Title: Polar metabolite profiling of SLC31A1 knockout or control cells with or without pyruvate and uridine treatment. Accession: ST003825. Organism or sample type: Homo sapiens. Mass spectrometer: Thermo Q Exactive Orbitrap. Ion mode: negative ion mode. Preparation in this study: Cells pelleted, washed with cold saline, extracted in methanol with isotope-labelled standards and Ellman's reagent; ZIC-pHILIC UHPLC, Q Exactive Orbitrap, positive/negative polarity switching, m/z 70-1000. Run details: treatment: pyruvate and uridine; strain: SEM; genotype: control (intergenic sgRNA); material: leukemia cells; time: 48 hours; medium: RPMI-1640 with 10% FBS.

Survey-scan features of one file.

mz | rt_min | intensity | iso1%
75.009 | 11.77 | 5.5e5 | -
362.085 | 11.77 | 3.1e5 | -
197.912 | 11.77 | 3.0e5 | -
214.985 | 11.77 | 2.1e5 | -
504.930 | 11.77 | 1.9e5 | 23
393.048 | 11.77 | 1.6e5 | -
261.025 | 11.77 | 1.5e5 | -
512.095 | 11.77 | 1.3e5 | -
257.981 | 11.77 | 1.1e5 | -
199.008 | 11.77 | 1.0e5 | -
463.986 | 11.77 | 9.9e4 | -
197.957 | 11.77 | 9.4e4 | -
130.015 | 11.77 | 7.5e4 | -
153.990 | 11.80 | 5.3e5 | -
482.961 | 11.80 | 5.0e5 | 15
233.030 | 11.80 | 1.9e5 | -
251.962 | 11.80 | 1.6e5 | -
493.084 | 11.80 | 9.7e4 | -
539.984 | 11.80 | 8.2e4 | -
335.062 | 11.82 | 4.4e5 | -
197.909 | 11.82 | 3.1e5 | -
318.047 | 11.82 | 2.5e5 | -
153.945 | 11.82 | 1.8e5 | -
130.051 | 11.82 | 1.6e5 | -
237.025 | 11.82 | 1.4e5 | -
390.982 | 11.82 | 1.3e5 | -
365.073 | 11.82 | 1.3e5 | -
134.047 | 11.82 | 1.3e5 | -
78.959 | 11.82 | 1.1e5 | -
170.995 | 11.82 | 1.1e5 | -
305.063 | 11.82 | 1.0e5 | -
139.004 | 11.82 | 9.2e4 | -
322.980 | 11.82 | 8.2e4 | -
290.968 | 11.82 | 7.8e4 | -
338.045 | 11.82 | 7.7e4 | -
244.046 | 11.84 | 4.5e5 | 16
197.979 | 11.85 | 9.8e5 | -
108.992 | 11.85 | 5.3e5 | -
193.024 | 11.85 | 2.4e5 | -
156.004 | 11.85 | 1.6e5 | -
161.036 | 11.85 | 1.4e5 | -
140.035 | 11.85 | 1.1e5 | -
152.035 | 11.85 | 9.9e4 | -
137.997 | 11.85 | 9.4e4 | -
229.036 | 11.85 | 9.1e4 | -
302.984 | 11.85 | 8.6e4 | -
151.994 | 11.87 | 9.9e5 | -
138.986 | 11.87 | 3.7e5 | -
164.018 | 11.87 | 1.9e5 | -
129.039 | 11.87 | 1.2e5 | -
154.018 | 11.87 | 1.2e5 | -
123.986 | 11.87 | 9.6e4 | -
197.994 | 11.90 | 1.5e6 | -
198.986 | 11.90 | 1.1e6 | -
110.991 | 11.90 | 8.9e5 | -
135.986 | 11.90 | 7.8e5 | -
125.007 | 11.90 | 7.4e5 | -
338.989 | 11.90 | 4.9e5 | -
212.989 | 11.90 | 3.6e5 | -
107.991 | 11.90 | 3.3e5 | -
219.968 | 11.90 | 2.8e5 | -
294.994 | 11.90 | 2.2e5 | -
351.057 | 11.90 | 2.1e5 | -
98.490 | 11.90 | 1.9e5 | -
96.004 | 11.90 | 1.9e5 | -
256.236 | 11.90 | 1.8e5 | -
167.989 | 11.90 | 1.4e5 | -
126.986 | 11.90 | 1.4e5 | -
157.014 | 11.90 | 8.9e4 | -
233.155 | 11.90 | 8.5e4 | -
293.997 | 11.90 | 7.7e4 | -
309.965 | 11.92 | 1.2e5 | -
169.992 | 11.92 | 1.6e6 | -
136.994 | 11.92 | 1.3e6 | -
333.047 | 11.92 | 1.3e6 | -
207.015 | 11.92 | 1.1e6 | -
154.002 | 11.92 | 8.9e5 | -
87.009 | 11.92 | 7.5e5 | -
198.063 | 11.92 | 4.1e5 | -
168.984 | 11.92 | 3.3e5 | -
139.994 | 11.92 | 2.8e5 | -
154.049 | 11.92 | 2.7e5 | -
119.035 | 11.92 | 1.9e5 | -
118.030 | 11.92 | 1.5e5 | -
347.062 | 11.92 | 1.3e5 | -
124.998 | 11.92 | 1.3e5 | -
126.989 | 11.92 | 1.1e5 | -
507.100 | 11.92 | 9.7e4 | -
297.047 | 11.92 | 8.8e4 | -
231.051 | 11.92 | 8.7e4 | -
221.030 | 11.92 | 8.4e4 | -
302.998 | 11.92 | 7.4e4 | -
153.991 | 11.95 | 7.7e5 | -
265.020 | 11.95 | 2.2e5 | -
471.100 | 11.95 | 1.5e5 | -
154.051 | 11.95 | 1.1e5 | -
419.084 | 11.95 | 1.0e5 | -
128.968 | 11.95 | 8.9e4 | -
94.995 | 11.95 | 8.8e4 | -
483.078 | 11.95 | 7.5e4 | -
